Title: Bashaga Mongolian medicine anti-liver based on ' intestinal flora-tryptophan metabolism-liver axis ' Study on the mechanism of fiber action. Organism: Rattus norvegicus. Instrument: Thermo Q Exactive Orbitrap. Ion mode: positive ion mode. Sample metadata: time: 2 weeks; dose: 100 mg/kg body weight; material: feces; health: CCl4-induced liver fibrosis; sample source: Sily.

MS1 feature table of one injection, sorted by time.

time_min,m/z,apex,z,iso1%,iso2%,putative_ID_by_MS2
6.28,375.289,4.9e7,1,28,3,
6.28,339.268,2.9e7,1,26,3,
6.28,669.490,2.0e7,1,43,8,
6.28,457.331,1.3e7,1,34,-,C29H45O4+
6.28,439.320,8.0e6,1,33,-,C29H43O3+
6.28,311.185,7.3e6,1,20,-,
6.28,647.509,4.7e6,1,33,-,
6.28,488.317,3.9e6,1,42,-,
6.28,426.261,3.8e6,1,19,-,
6.28,321.257,3.4e6,1,25,-,C24H33+
6.28,418.331,3.2e6,-,-,-,C26H44NO3+
6.28,421.308,3.0e6,1,31,-,C24H41N2O4+
6.28,135.117,2.9e6,-,-,-,
6.32,298.347,2.5e7,1,22,-,C20H44N+
6.32,453.336,9.5e6,1,37,-,C30H45O3+
6.32,471.347,5.5e6,1,32,-,
6.39,300.290,6.1e6,1,18,-,
6.39,343.263,4.7e6,1,23,-,
6.42,391.284,2.7e8,1,26,9,
6.42,373.273,1.7e8,1,25,3,
6.42,355.263,1.2e8,1,27,-,
6.42,413.266,6.5e7,1,26,4,
6.42,803.542,3.3e7,1,56,15,
6.42,309.257,2.7e7,1,24,-,
6.42,316.321,2.1e7,1,18,2,
6.42,398.241,1.5e7,1,23,-,
6.42,337.252,1.2e7,1,25,-,
6.42,408.311,5.2e6,1,32,-,
6.42,409.342,4.8e6,1,23,-,
6.42,487.341,4.8e6,1,35,-,
6.42,454.292,4.2e6,1,38,-,
6.42,773.492,4.1e6,-,-,-,
6.42,429.240,4.0e6,1,20,-,
6.42,327.268,2.9e6,1,25,-,
6.46,376.259,5.3e7,1,20,3,
6.46,798.587,1.1e7,1,60,15,
6.46,498.243,6.5e6,1,25,-,
6.46,888.520,5.4e6,1,51,18,
6.49,439.357,3.0e6,1,32,-,
6.57,415.211,3.6e6,1,28,-,
6.57,528.338,3.5e6,1,26,-,C24H50NO11+
6.64,371.258,8.4e6,1,26,-,
6.64,389.269,5.1e6,1,25,-,
6.64,286.310,3.7e6,1,17,-,
6.71,297.242,2.9e6,1,23,-,
6.78,443.352,3.1e7,1,32,5,
6.78,483.344,2.4e7,1,31,5,
6.78,425.341,2.2e7,1,30,4,
6.78,440.277,7.7e6,1,23,5,
6.78,407.331,4.9e6,1,30,-,C29H43O+
6.78,367.299,4.1e6,1,34,-,C26H39O+
6.82,441.336,7.1e7,1,31,-,C29H45O3+
6.82,459.347,3.7e7,1,31,-,
6.82,423.325,2.1e7,1,30,-,C29H43O2+
6.82,177.164,8.0e6,1,13,-,
6.82,413.341,4.5e6,1,33,-,C28H45O2+
6.82,233.154,3.8e6,1,13,-,
6.82,385.342,3.2e6,-,-,-,
6.82,247.169,3.2e6,1,18,-,C16H23O2+
6.82,328.321,3.0e6,-,-,-,
6.85,183.080,3.7e7,1,15,-,
6.85,473.326,4.7e6,1,30,-,C29H45O5+
6.85,118.065,3.5e6,-,-,-,
6.96,209.154,4.1e6,1,15,-,C13H21O2+
7.04,427.357,8.0e7,1,30,5,C29H47O2+
7.04,409.346,2.2e7,1,31,-,C29H45O+
7.04,445.367,8.3e6,1,32,-,C29H49O3+
7.07,316.321,9.3e6,1,21,-,
7.07,139.988,5.0e6,1,4,34,
7.11,111.021,6.8e6,-,-,-,
7.11,260.074,4.2e6,-,-,-,
7.11,455.315,3.1e6,1,32,-,C29H43O4+
7.11,457.367,2.9e6,1,30,-,
7.18,441.336,2.0e7,1,30,-,C29H45O3+
7.21,426.357,6.9e6,-,-,-,
7.21,415.320,6.3e6,1,25,-,
7.21,473.323,5.5e6,1,24,-,
7.21,468.368,4.6e6,-,-,-,
7.21,177.164,3.2e6,-,-,-,
7.21,582.342,2.9e6,1,26,-,C34H48NO7+
7.25,357.278,2.9e9,1,26,3,
7.25,785.591,1.3e9,1,54,15,
7.25,339.268,2.0e8,1,25,3,
7.25,807.573,1.4e8,1,54,15,
7.25,375.289,1.0e8,1,25,4,
7.25,415.281,6.8e7,1,25,6,
7.25,767.581,6.6e7,1,47,12,
7.25,215.179,3.6e7,1,18,-,C16H23+
7.25,321.257,3.4e7,1,30,-,C24H33+
7.25,243.211,2.9e7,1,19,-,C18H27+
7.25,229.195,1.8e7,1,24,-,C17H25+
7.25,195.138,1.6e7,1,14,-,
7.25,221.153,1.6e7,1,11,-,C14H21O2+
7.25,247.169,1.5e7,1,15,-,C16H23O2+
7.25,175.148,1.3e7,1,14,-,C13H19+
7.25,189.164,1.3e7,1,16,-,C14H21+
7.25,275.200,1.2e7,1,20,-,
7.25,203.179,1.2e7,1,16,-,
7.25,147.117,1.2e7,1,11,-,
7.25,604.323,1.2e7,1,27,17,
7.25,135.117,1.1e7,1,12,-,
7.25,161.132,1.0e7,1,7,-,C12H17+
7.25,261.185,1.0e7,1,23,-,C17H25O2+
7.25,201.164,9.7e6,1,18,-,
7.25,133.101,9.7e6,1,13,-,
7.25,119.086,7.9e6,-,-,-,
7.25,207.138,7.7e6,-,-,-,
7.25,159.117,7.3e6,-,-,-,
7.25,839.510,7.2e6,1,44,52,
7.25,235.169,7.2e6,-,-,-,
7.25,263.200,7.0e6,1,24,5,
7.25,149.132,6.8e6,1,6,-,
7.25,181.122,6.6e6,-,-,-,
7.25,118.065,6.6e6,1,10,-,
7.25,121.101,6.2e6,-,-,-,
7.25,301.216,6.2e6,1,22,-,
7.25,531.272,6.0e6,1,31,33,
7.25,145.101,5.0e6,-,-,-,
7.25,490.246,4.9e6,1,25,30,
7.25,249.185,4.9e6,-,-,-,
7.25,410.327,4.7e6,-,-,-,
7.25,187.148,4.5e6,-,-,-,
7.25,105.070,4.5e6,-,-,-,
7.25,456.307,4.1e6,1,27,-,
7.25,163.148,4.1e6,-,-,-,
7.25,257.226,3.9e6,-,-,-,
7.25,146.060,3.8e6,-,-,-,
7.25,177.127,3.7e6,-,-,-,
7.25,749.571,3.7e6,-,-,-,
7.25,167.107,3.7e6,-,-,-,
7.25,823.543,3.7e6,-,-,-,
7.25,393.299,3.7e6,-,-,-,
7.25,608.418,3.6e6,2,86,-,
7.25,398.305,3.5e6,1,18,-,
7.25,131.086,3.4e6,-,-,-,
7.25,431.256,3.4e6,-,-,-,
7.25,225.164,3.3e6,-,-,-,
7.25,173.132,3.3e6,-,-,-,
7.25,193.122,3.3e6,-,-,-,
7.25,824.542,3.2e6,1,25,-,
7.25,838.503,3.2e6,-,-,-,
7.25,241.195,3.1e6,-,-,-,
7.25,287.200,3.0e6,-,-,-,
7.25,219.174,3.0e6,-,-,-,
7.25,297.257,2.9e6,-,-,-,
7.25,217.195,2.9e6,-,-,-,
7.28,357.302,1.2e7,-,-,-,
7.32,520.340,6.6e6,1,42,-,LPC 18:2; C26H50NO7P [M+H]+
7.32,542.321,4.3e6,1,34,-,
7.32,342.337,4.3e6,-,-,-,
7.32,481.329,2.9e6,1,29,-,
7.35,355.263,6.3e7,1,27,-,
7.35,373.273,6.0e7,1,23,-,
7.35,408.310,3.4e7,1,25,2,
7.35,413.266,2.8e7,1,26,-,
7.35,783.576,2.2e7,1,53,-,
7.35,337.252,1.1e7,1,26,-,
7.35,423.325,7.4e6,1,33,-,C29H43O2+
7.35,805.558,4.6e6,1,57,-,
7.39,427.357,1.6e7,1,30,4,C29H47O2+
7.39,149.096,1.2e7,1,9,-,
7.39,500.259,9.2e6,1,26,-,
7.39,409.346,8.5e6,1,28,-,
7.39,263.164,4.8e6,-,-,-,
7.42,394.277,6.1e6,1,22,-,
7.42,437.341,3.0e6,1,36,-,C30H45O2+
7.49,457.331,4.9e7,1,31,-,
7.49,369.242,5.2e6,1,24,-,C24H33O3+
7.49,439.320,4.5e6,1,32,-,
7.49,506.384,3.9e6,1,29,-,C30H52NO5+
7.57,425.341,3.3e6,1,37,-,C29H45O2+
7.64,459.347,3.8e6,1,34,-,
7.64,399.326,3.4e6,1,28,-,C27H43O2+
7.68,255.232,9.4e6,1,17,-,C16H31O2+
7.68,237.221,9.4e6,1,18,-,
7.68,219.211,4.5e6,1,16,-,C16H27+
7.68,351.253,2.9e6,1,23,-,C21H35O4+
7.71,457.367,1.8e7,1,29,-,C30H49O3+
7.71,439.357,1.3e7,1,33,-,
7.71,454.292,8.5e6,1,23,-,LPE 16:0; C21H44NO7P [M+H]+
7.71,421.346,4.1e6,1,29,-,
7.78,383.331,4.2e6,1,28,-,C27H43O+
7.82,371.294,6.4e7,1,26,4,C25H39O2+
7.86,496.340,1.5e7,1,27,4,LPC 16:0; C24H50NO7P [M+H]+
7.89,428.373,4.6e6,1,31,-,
7.97,423.362,5.4e6,1,29,-,
8.00,443.352,6.2e6,1,31,-,
8.00,279.232,5.2e6,1,19,-,
8.00,329.268,3.8e6,1,18,-,C19H37O4+
8.04,415.320,1.1e7,1,30,-,
8.04,468.368,5.0e6,1,28,-,
8.04,401.341,3.9e6,1,32,-,
8.11,439.320,1.1e7,1,27,-,C29H43O3+
8.22,326.287,3.3e6,1,22,-,C20H40NS+
8.22,423.362,3.1e6,1,33,-,
8.30,409.346,2.5e7,1,32,-,C29H45O+
8.30,427.357,2.2e7,1,32,-,C29H47O2+
8.30,457.331,6.3e6,1,36,-,C29H45O4+
8.30,522.355,4.5e6,1,29,-,LPC 18:1; C26H52NO7P [M+H]+
8.30,205.159,4.0e6,-,-,-,C14H21O+
